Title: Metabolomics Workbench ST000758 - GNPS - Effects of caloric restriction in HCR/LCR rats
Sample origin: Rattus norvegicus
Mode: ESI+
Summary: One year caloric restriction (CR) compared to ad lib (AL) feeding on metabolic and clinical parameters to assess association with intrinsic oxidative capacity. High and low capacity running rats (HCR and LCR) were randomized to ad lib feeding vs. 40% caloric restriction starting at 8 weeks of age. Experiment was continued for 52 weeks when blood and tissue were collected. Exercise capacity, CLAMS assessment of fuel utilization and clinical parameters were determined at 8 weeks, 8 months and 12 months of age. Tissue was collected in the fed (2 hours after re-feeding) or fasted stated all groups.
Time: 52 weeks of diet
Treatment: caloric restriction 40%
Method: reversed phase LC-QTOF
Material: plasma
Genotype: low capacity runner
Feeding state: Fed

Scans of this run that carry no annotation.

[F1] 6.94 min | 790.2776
788.633 (3), 788.601 (4), 788.082 (3), 787.608 (17), 786.605 (27), 777.624 (3), 776.617 (24), 775.599 (3), 369.351 (8), 187.082 (6), 186.077 (34), 185.077 (40), 184.074 (100), 125.001 (3)

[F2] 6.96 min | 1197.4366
789.613 (2), 788.607 (30), 787.605 (93), 786.602 (100), 184.074 (6)

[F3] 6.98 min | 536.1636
536.164 (100), 519.140 (23), 503.106 (28), 415.036 (21), 341.017 (10), 326.966 (11), 299.064 (12), 281.051 (68), 265.020 (2), 223.062 (2), 221.086 (5), 149.044 (4), 147.066 (6), 73.049 (2)

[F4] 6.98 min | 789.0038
786.597 (5), 786.069 (7), 774.599 (3), 186.078 (17), 185.077 (41), 184.074 (100), 125.000 (4)

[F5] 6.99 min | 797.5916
790.613 (3), 789.607 (7), 788.607 (10), 787.606 (11), 786.599 (100), 779.634 (2), 749.508 (10), 625.519 (9), 603.543 (3), 506.361 (3), 502.326 (5), 185.077 (3), 184.074 (72)

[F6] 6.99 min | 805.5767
805.573 (100), 802.986 (1), 787.599 (1), 786.602 (3), 765.494 (1), 765.471 (2), 665.459 (1), 664.260 (1), 663.436 (4), 603.536 (4), 506.361 (10), 504.312 (1), 502.328 (10), 184.074 (1)

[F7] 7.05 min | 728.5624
711.541 (7), 693.575 (16), 595.476 (5), 587.540 (31), 537.497 (4), 523.473 (5), 483.372 (9), 401.344 (5), 370.349 (8), 369.352 (100), 367.334 (8), 359.196 (4), 307.192 (5), 219.211 (6)

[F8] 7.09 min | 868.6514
868.657 (72), 851.647 (4), 850.674 (11), 850.637 (4), 810.603 (100), 808.571 (4), 184.072 (12)

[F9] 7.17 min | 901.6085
901.608 (100), 884.676 (18), 848.674 (9), 814.614 (30), 812.612 (25), 800.618 (15), 799.516 (39), 799.483 (16), 786.599 (13), 784.482 (15), 782.501 (10), 534.524 (10), 219.175 (60), 184.074 (17)

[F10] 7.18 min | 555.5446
555.546 (19), 537.535 (100), 535.526 (8), 519.524 (9), 507.526 (4), 370.355 (9), 369.350 (3), 284.284 (4), 267.278 (8), 266.276 (24), 265.273 (30), 264.269 (13), 254.276 (3), 253.273 (3)

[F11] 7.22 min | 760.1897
758.200 (3), 185.076 (7), 184.074 (100)

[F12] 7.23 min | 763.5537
761.149 (15), 511.358 (2), 185.076 (38), 184.073 (100), 125.000 (4), 86.098 (2)

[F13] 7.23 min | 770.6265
762.595 (14), 721.577 (2), 703.559 (10), 685.555 (5), 617.493 (5), 603.471 (3), 525.435 (4), 369.352 (100), 335.222 (7), 317.210 (5), 299.199 (2), 184.072 (12)

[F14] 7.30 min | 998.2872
998.292 (100), 963.249 (10), 945.696 (1), 519.143 (1), 503.110 (5), 445.120 (12), 429.089 (14), 415.037 (1), 371.103 (16), 355.070 (16), 341.020 (4), 297.081 (1), 281.051 (3), 184.075 (1)

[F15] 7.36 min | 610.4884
610.485 (14), 593.511 (6), 575.493 (19), 369.351 (100), 355.077 (3), 337.279 (3), 314.271 (3), 313.273 (5), 243.227 (2), 203.181 (2), 135.119 (3)

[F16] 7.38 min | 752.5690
752.574 (100), 735.559 (6), 734.564 (2), 717.545 (6), 611.540 (4), 392.292 (7), 370.355 (2), 369.352 (62), 367.336 (2), 367.213 (4), 361.272 (11), 349.201 (4), 331.191 (2), 161.133 (2)

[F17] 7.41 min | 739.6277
722.580 (6), 704.568 (22), 686.559 (15), 370.357 (100), 369.353 (77), 368.340 (3), 336.225 (5), 335.222 (8), 318.215 (5), 317.211 (7), 300.204 (3), 299.201 (3), 161.133 (3), 147.117 (3)

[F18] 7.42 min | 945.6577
945.671 (100), 910.721 (62), 892.710 (52), 810.628 (8), 632.494 (9), 631.492 (6), 631.325 (8), 628.461 (17), 627.457 (7), 616.503 (12), 615.497 (6), 600.505 (8), 524.277 (11), 219.175 (14)

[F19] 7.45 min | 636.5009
636.499 (38), 619.519 (30), 619.475 (4), 601.510 (79), 369.353 (100), 340.294 (7), 339.287 (5), 338.280 (4), 337.274 (5), 336.266 (4), 251.127 (4), 243.209 (4), 161.135 (4), 147.117 (4)

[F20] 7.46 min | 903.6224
903.628 (100), 868.718 (6), 850.697 (47), 816.641 (12), 799.515 (59), 782.507 (4), 743.452 (18), 686.380 (7), 632.342 (6), 564.345 (12), 363.176 (4), 362.171 (8), 346.178 (5), 219.175 (40)

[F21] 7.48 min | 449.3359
449.335 (100), 419.311 (22), 410.298 (3), 59.063 (76)

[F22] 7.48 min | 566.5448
566.550 (15), 548.539 (100), 546.811 (2), 530.528 (8), 518.530 (2), 282.279 (6), 278.286 (3), 264.268 (46), 252.270 (5)

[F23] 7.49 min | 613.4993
596.485 (4), 596.460 (11), 553.443 (4), 370.354 (100), 369.348 (37), 279.115 (4), 233.229 (3), 193.198 (3), 147.122 (4), 136.120 (2), 81.070 (2)

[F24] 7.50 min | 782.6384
765.595 (6), 764.643 (100), 747.586 (20), 641.574 (8), 620.610 (6), 620.591 (7), 602.586 (37), 577.526 (8), 397.384 (60), 369.353 (36), 351.223 (6), 262.252 (14), 184.073 (94), 161.133 (6)

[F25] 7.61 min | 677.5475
677.549 (100), 659.557 (2), 619.493 (3), 617.181 (16), 579.540 (6), 558.176 (2), 383.333 (38), 370.356 (2), 369.352 (54), 309.214 (5), 295.225 (2), 161.133 (3), 137.131 (2), 135.117 (2)

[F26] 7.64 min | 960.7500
960.743 (100), 925.708 (19), 907.705 (16), 900.604 (3), 889.663 (5), 669.476 (3), 617.502 (3), 601.519 (5), 577.520 (11), 575.493 (8), 553.467 (2), 551.503 (2), 369.346 (2), 219.173 (3)

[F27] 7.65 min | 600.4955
369.351 (100), 287.272 (4), 243.210 (5), 219.211 (2), 203.181 (3), 161.133 (4), 147.121 (4), 109.100 (3)

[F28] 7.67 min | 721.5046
721.507 (100), 704.562 (1), 686.556 (1), 668.546 (6), 580.537 (5), 383.330 (1), 370.355 (13), 369.352 (11), 368.337 (1), 367.335 (1), 353.229 (3), 317.214 (1), 299.201 (1), 59.063 (5)

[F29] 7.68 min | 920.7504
920.745 (100), 903.733 (7), 902.717 (10), 885.715 (52), 867.711 (19), 849.663 (6), 803.654 (9), 629.474 (13), 607.485 (6), 605.478 (13), 593.512 (6), 591.497 (14), 589.483 (7), 258.279 (10)

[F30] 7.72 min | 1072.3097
1072.302 (100), 1037.280 (6), 1037.241 (4), 813.694 (4), 665.457 (3), 664.451 (3), 503.113 (4), 445.119 (10), 429.090 (10), 371.101 (14), 355.072 (14), 341.016 (4), 281.050 (2), 184.075 (5)

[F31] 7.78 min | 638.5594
638.565 (24), 621.533 (9), 621.312 (4), 620.599 (12), 603.524 (100), 602.496 (2), 601.520 (4), 509.181 (2), 369.355 (4), 341.296 (7), 340.292 (7), 339.288 (6), 338.279 (6), 337.272 (3)

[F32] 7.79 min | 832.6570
832.667 (100), 815.636 (1), 814.660 (1), 803.122 (4), 797.639 (2), 774.652 (2), 670.632 (29), 652.622 (11), 649.520 (1), 634.609 (2), 630.611 (1), 612.609 (3), 282.281 (1), 184.075 (3)

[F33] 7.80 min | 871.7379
813.683 (100), 811.662 (2), 184.074 (15)

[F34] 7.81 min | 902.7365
902.730 (90), 885.722 (3), 867.705 (100), 849.699 (13), 849.664 (3), 815.692 (10), 814.699 (2), 753.602 (3), 611.470 (22), 589.480 (19), 573.487 (20), 369.351 (2), 277.217 (4), 184.072 (2)

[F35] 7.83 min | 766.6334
766.626 (100), 749.594 (4), 731.596 (10), 713.584 (5), 577.513 (2), 493.349 (2), 397.383 (44), 395.370 (3), 383.368 (4), 370.354 (3), 369.352 (19), 335.222 (4), 317.211 (4), 299.200 (2)

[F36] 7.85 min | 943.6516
943.650 (100), 908.706 (5), 826.536 (11), 799.512 (40), 782.510 (7), 743.449 (10), 688.397 (5), 686.379 (4), 632.331 (6), 608.368 (5), 581.342 (4), 564.343 (15), 362.172 (7), 219.175 (70)

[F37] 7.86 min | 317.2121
317.209 (100), 299.228 (6), 299.201 (25), 263.181 (6), 257.199 (9), 256.965 (34), 245.193 (6), 217.126 (7), 214.954 (6), 203.143 (8), 187.154 (8), 185.096 (5), 99.084 (5), 98.974 (5)

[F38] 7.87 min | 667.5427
667.541 (100), 570.444 (4), 369.352 (58), 367.336 (2), 312.302 (3), 311.298 (4), 299.201 (8), 287.277 (2), 273.247 (3), 229.199 (2), 165.160 (2), 163.148 (2), 161.134 (4), 147.116 (2)

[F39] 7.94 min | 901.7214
901.721 (100), 884.704 (18), 866.692 (10), 848.680 (3), 843.657 (2), 814.683 (16), 813.681 (2), 800.654 (2), 742.569 (2), 590.488 (3), 589.481 (2), 550.483 (2), 549.486 (2), 184.073 (2)

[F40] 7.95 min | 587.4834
587.483 (29), 570.521 (3), 552.505 (100), 551.498 (5), 369.352 (26), 314.277 (21), 313.274 (24)

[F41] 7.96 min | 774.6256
774.624 (100), 757.600 (22), 756.559 (3), 716.558 (2), 714.557 (2), 633.570 (3), 575.494 (7), 503.374 (2), 501.358 (19), 477.358 (10), 475.331 (3), 369.349 (15), 313.273 (2), 184.074 (10)

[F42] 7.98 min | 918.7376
918.735 (100), 901.717 (7), 883.698 (21), 865.700 (5), 865.663 (4), 645.467 (6), 627.454 (4), 619.453 (3), 609.459 (3), 591.505 (3), 577.529 (4), 575.501 (14), 551.512 (4), 184.070 (3)

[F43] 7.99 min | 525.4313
508.526 (69), 369.351 (100), 243.205 (5), 193.191 (4), 184.071 (13), 135.122 (4), 125.136 (11)

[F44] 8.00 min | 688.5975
671.566 (3), 670.563 (10), 653.570 (5), 370.354 (100), 369.351 (69), 368.338 (2), 367.335 (2), 320.229 (6), 319.227 (7), 302.219 (3), 301.219 (4), 175.148 (2), 161.132 (4), 147.116 (2)

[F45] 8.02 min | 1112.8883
1112.881 (23), 1095.607 (2), 722.609 (64), 721.584 (3), 687.569 (30), 669.559 (36), 587.477 (2), 535.449 (3), 525.435 (4), 391.286 (2), 369.351 (100), 367.333 (4), 319.227 (6), 301.215 (6)

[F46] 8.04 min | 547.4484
547.452 (100), 369.370 (5), 369.350 (19), 347.308 (18), 333.300 (7), 179.109 (2), 152.100 (25), 151.098 (50), 133.100 (1), 133.086 (3), 89.057 (2)

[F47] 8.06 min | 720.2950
703.564 (8), 685.554 (34), 369.351 (100), 317.211 (23), 299.201 (3), 251.164 (3), 161.133 (2), 151.112 (2)

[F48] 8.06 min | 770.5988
753.550 (28), 752.639 (18), 735.627 (12), 735.604 (40), 577.517 (100), 437.329 (37), 411.310 (24), 398.391 (19), 397.386 (17), 384.369 (12), 369.350 (80), 233.219 (10), 184.074 (16), 155.081 (9)

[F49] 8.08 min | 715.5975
715.594 (100), 698.578 (16), 697.576 (15), 680.578 (26), 662.545 (8), 644.565 (11), 397.409 (11), 397.381 (17), 383.361 (14), 370.355 (90), 369.352 (91), 329.226 (12), 312.218 (10), 273.263 (11)

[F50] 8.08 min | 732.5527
715.538 (52), 714.578 (20), 551.502 (11), 397.391 (14), 381.363 (15), 381.343 (8), 371.362 (9), 370.352 (14), 369.353 (100), 367.340 (9), 347.181 (23), 184.075 (17), 161.134 (10), 135.119 (10)

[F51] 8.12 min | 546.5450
546.542 (100), 529.462 (4), 529.368 (12), 490.409 (4), 347.317 (2), 165.093 (3), 151.097 (39), 133.083 (18), 107.072 (3), 89.063 (8)

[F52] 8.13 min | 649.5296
649.535 (100), 631.612 (11), 562.415 (3), 547.454 (6), 547.442 (2), 263.251 (1), 258.281 (1), 59.062 (12)

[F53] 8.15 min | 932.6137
915.682 (7), 897.759 (30), 897.701 (11), 879.740 (100), 876.556 (26), 872.651 (11), 820.493 (15), 618.517 (8), 613.480 (17), 595.469 (10), 311.203 (11), 255.140 (14), 230.246 (7), 219.174 (29)

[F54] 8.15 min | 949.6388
949.638 (100), 932.711 (9), 932.633 (7), 932.599 (15), 914.766 (6), 914.703 (9), 876.552 (17), 820.508 (7), 820.483 (14), 764.421 (8), 311.202 (11), 255.137 (13), 219.174 (37), 199.076 (5)

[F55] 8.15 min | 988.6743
988.684 (43), 971.729 (15), 953.740 (35), 935.735 (29), 932.614 (100), 876.552 (50), 820.500 (13), 820.479 (13), 603.532 (29), 577.516 (19), 369.350 (26), 311.200 (36), 255.137 (34), 219.174 (28)

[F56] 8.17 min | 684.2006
684.201 (100), 429.092 (26), 400.984 (2), 359.025 (3), 355.072 (9), 341.018 (11), 324.991 (2), 316.193 (1), 295.099 (1), 281.051 (4), 223.068 (1), 221.089 (3), 207.031 (2), 73.050 (1)

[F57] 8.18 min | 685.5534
685.552 (92), 667.544 (5), 650.554 (3), 430.089 (14), 429.080 (4), 369.351 (100), 356.075 (4), 355.074 (4), 342.020 (6), 341.014 (4), 317.212 (22), 299.204 (3), 161.135 (3), 135.117 (3)

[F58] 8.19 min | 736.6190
719.562 (21), 701.565 (10), 683.577 (8), 603.535 (4), 577.519 (5), 437.326 (2), 383.368 (38), 369.352 (100), 351.217 (15), 333.207 (6), 315.197 (3), 243.212 (3), 161.133 (3), 147.118 (2)

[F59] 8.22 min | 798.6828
798.677 (58), 780.668 (100), 636.618 (5), 618.615 (39), 602.624 (5), 600.611 (8), 577.519 (4), 465.354 (5), 439.338 (6), 391.283 (17), 369.354 (8), 264.269 (21), 184.072 (3), 149.025 (4)

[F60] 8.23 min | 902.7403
902.737 (100), 885.710 (7), 867.707 (22), 849.700 (3), 849.678 (3), 815.694 (60), 743.579 (10), 613.487 (5), 611.460 (7), 589.479 (5), 587.464 (5), 575.498 (3), 573.484 (9), 184.073 (8)

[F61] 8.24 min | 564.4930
547.502 (10), 547.473 (3), 547.453 (3), 547.332 (6), 519.478 (12), 491.424 (30), 491.405 (41), 435.344 (100), 221.120 (39), 183.067 (12), 165.055 (92), 123.046 (14)

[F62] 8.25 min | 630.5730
630.573 (100), 613.450 (9), 589.464 (9), 441.387 (3), 385.324 (7), 357.063 (8), 355.069 (7), 325.295 (9), 100.125 (9), 100.114 (24), 55.058 (2)

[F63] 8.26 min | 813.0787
804.083 (17), 795.682 (9), 794.690 (100), 794.652 (12), 753.527 (8), 671.662 (8), 671.605 (18), 632.633 (65), 614.618 (6), 369.370 (10), 282.285 (8), 264.271 (45), 185.077 (6), 184.073 (95)

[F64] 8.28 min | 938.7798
903.688 (10), 885.703 (6), 880.678 (5), 579.534 (4), 577.515 (4), 548.504 (42), 531.478 (4), 475.410 (37), 419.353 (21), 391.282 (100), 279.162 (5), 261.149 (7), 167.038 (5), 149.022 (14)

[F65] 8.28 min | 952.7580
952.748 (100), 935.727 (4), 917.724 (19), 899.713 (16), 793.583 (3), 661.479 (3), 637.480 (5), 635.471 (3), 623.490 (2), 617.516 (2), 615.495 (3), 613.482 (2), 589.485 (2), 575.504 (19)

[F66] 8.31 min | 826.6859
826.676 (100), 816.702 (7), 815.699 (81), 809.627 (15), 808.593 (3), 778.608 (20), 654.616 (9), 632.635 (3), 614.621 (2), 601.514 (2), 575.500 (7), 553.390 (4), 529.389 (3), 184.073 (20)

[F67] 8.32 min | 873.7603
815.698 (100), 786.603 (2), 184.074 (13)

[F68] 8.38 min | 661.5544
661.556 (100), 643.643 (14), 643.617 (21), 383.353 (4), 369.353 (55), 293.209 (6), 264.280 (3), 263.261 (6), 259.219 (2), 229.198 (3), 175.142 (6), 161.141 (4), 123.116 (3), 109.101 (2)

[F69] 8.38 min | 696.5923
696.588 (57), 679.573 (3), 679.432 (3), 661.558 (16), 632.637 (2), 581.533 (3), 369.352 (100), 367.337 (11), 293.212 (7), 275.198 (2), 259.245 (2), 161.132 (4), 147.117 (3), 135.118 (2)

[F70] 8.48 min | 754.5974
754.590 (99), 737.574 (3), 736.585 (7), 719.547 (12), 453.317 (2), 369.353 (100), 351.202 (3), 333.202 (3), 259.246 (2), 243.210 (3), 175.149 (3), 161.134 (4), 147.118 (4), 135.116 (3)

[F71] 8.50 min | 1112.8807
1112.877 (19), 722.605 (84), 687.569 (26), 669.559 (6), 537.432 (8), 535.450 (4), 391.287 (4), 370.352 (3), 369.351 (100), 319.228 (13), 301.218 (6)

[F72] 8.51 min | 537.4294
399.312 (4), 369.384 (10), 369.351 (100), 287.282 (3), 287.271 (5), 282.050 (3), 281.058 (4), 229.194 (4), 175.141 (4), 161.134 (4), 149.136 (4), 81.075 (2)

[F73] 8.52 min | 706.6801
706.678 (100), 689.578 (12), 671.566 (3), 630.626 (3), 371.359 (11), 370.355 (53), 369.352 (40), 337.235 (4), 336.218 (3), 320.234 (4), 319.226 (4), 302.219 (4), 301.217 (3), 59.064 (8)

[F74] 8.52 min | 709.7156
709.714 (100), 622.621 (9), 604.607 (8), 381.354 (5), 370.353 (17), 369.352 (11), 341.229 (2), 324.220 (3), 323.225 (2), 264.281 (2), 215.173 (1), 147.113 (2), 88.123 (4), 88.113 (26)

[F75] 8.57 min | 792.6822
792.682 (100), 790.135 (1), 775.647 (3), 757.631 (1), 603.534 (7), 577.514 (2), 519.404 (5), 495.404 (2), 493.387 (17), 491.375 (4), 265.254 (1), 88.114 (17)

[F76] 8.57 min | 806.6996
806.695 (100), 804.116 (1), 789.656 (2), 771.657 (1), 746.615 (2), 746.585 (3), 577.528 (2), 575.500 (1), 507.406 (2), 506.399 (1), 369.351 (2), 184.073 (1), 102.129 (16), 88.114 (2)

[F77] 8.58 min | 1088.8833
1088.885 (25), 698.605 (100), 681.581 (5), 663.569 (15), 645.558 (2), 369.352 (97), 367.334 (4), 295.227 (12), 277.217 (3)

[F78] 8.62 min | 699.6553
681.600 (3), 664.574 (19), 370.356 (100), 369.353 (71), 296.231 (5), 295.228 (8), 277.217 (3), 243.211 (2), 161.133 (4), 147.116 (4), 135.117 (2)

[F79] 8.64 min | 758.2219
758.220 (100), 503.107 (12), 429.089 (8), 415.036 (5), 369.350 (1), 359.028 (1), 355.071 (5), 341.018 (6), 326.967 (1), 299.062 (3), 295.103 (1), 281.052 (12), 221.085 (3), 184.073 (5)

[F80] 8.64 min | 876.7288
876.718 (100), 859.699 (12), 859.537 (4), 841.691 (4), 631.490 (17), 605.474 (19), 603.461 (23), 577.512 (1), 577.445 (17), 551.500 (1), 549.485 (23), 369.354 (1), 293.210 (8), 275.201 (1)

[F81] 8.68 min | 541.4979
541.499 (35), 431.389 (27), 430.379 (100), 429.370 (11), 205.123 (2), 165.092 (36), 164.085 (4)

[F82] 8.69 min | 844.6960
842.020 (7), 827.668 (100), 826.719 (9), 809.661 (13), 786.593 (14), 603.533 (11), 578.528 (7), 577.522 (23), 547.441 (12), 545.419 (34), 407.197 (7), 351.139 (11), 185.076 (11), 184.074 (95)

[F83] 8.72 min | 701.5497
701.547 (100), 684.589 (2), 666.581 (6), 648.576 (1), 383.369 (2), 372.360 (6), 371.359 (16), 370.355 (14), 369.351 (13), 333.204 (9), 296.236 (2), 295.227 (1), 219.209 (1), 147.116 (2)

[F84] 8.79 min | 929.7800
912.727 (53), 894.719 (51), 638.486 (10), 632.496 (83), 631.492 (42), 630.478 (100), 629.478 (50), 602.518 (69), 601.518 (33), 578.522 (17), 577.519 (10), 576.506 (24), 575.503 (12), 293.212 (19)

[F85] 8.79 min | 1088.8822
1088.879 (30), 784.579 (3), 698.606 (79), 697.592 (5), 681.574 (5), 680.570 (4), 663.574 (17), 645.561 (10), 563.490 (2), 371.360 (4), 370.355 (11), 369.352 (100), 367.335 (4), 295.227 (4)

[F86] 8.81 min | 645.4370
645.441 (100), 595.681 (1), 589.388 (3), 451.352 (1), 437.359 (1), 369.350 (24), 367.335 (4), 363.305 (1), 289.092 (1), 279.232 (1), 263.253 (1), 203.179 (2), 161.134 (1), 135.114 (1)

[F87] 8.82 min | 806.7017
806.692 (100), 804.097 (1), 789.662 (5), 631.577 (1), 605.545 (1), 579.529 (1), 533.420 (3), 507.405 (2), 505.386 (5), 375.184 (1), 369.357 (2), 184.076 (2), 102.129 (19), 88.117 (1)

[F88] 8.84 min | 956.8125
939.746 (28), 921.750 (100), 903.739 (52), 665.512 (36), 641.513 (13), 639.493 (23), 627.531 (10), 603.529 (19), 601.519 (11), 579.529 (23), 578.527 (22), 577.517 (34), 575.506 (22), 369.352 (19)

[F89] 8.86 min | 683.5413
683.539 (100), 665.667 (41), 647.646 (9), 578.522 (8), 410.335 (6), 409.328 (3), 384.316 (4), 383.315 (2), 369.354 (21), 367.339 (2), 318.302 (2), 315.191 (5), 311.310 (2), 161.133 (2)

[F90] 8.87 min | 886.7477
886.745 (55), 869.713 (3), 851.711 (100), 833.694 (3), 597.484 (2), 595.473 (10), 575.502 (7), 573.485 (6), 571.471 (5), 259.205 (2)

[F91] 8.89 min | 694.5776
694.570 (42), 677.566 (4), 659.590 (3), 659.548 (3), 579.534 (100), 395.349 (2), 369.351 (40), 309.203 (4), 291.201 (4), 264.272 (4)
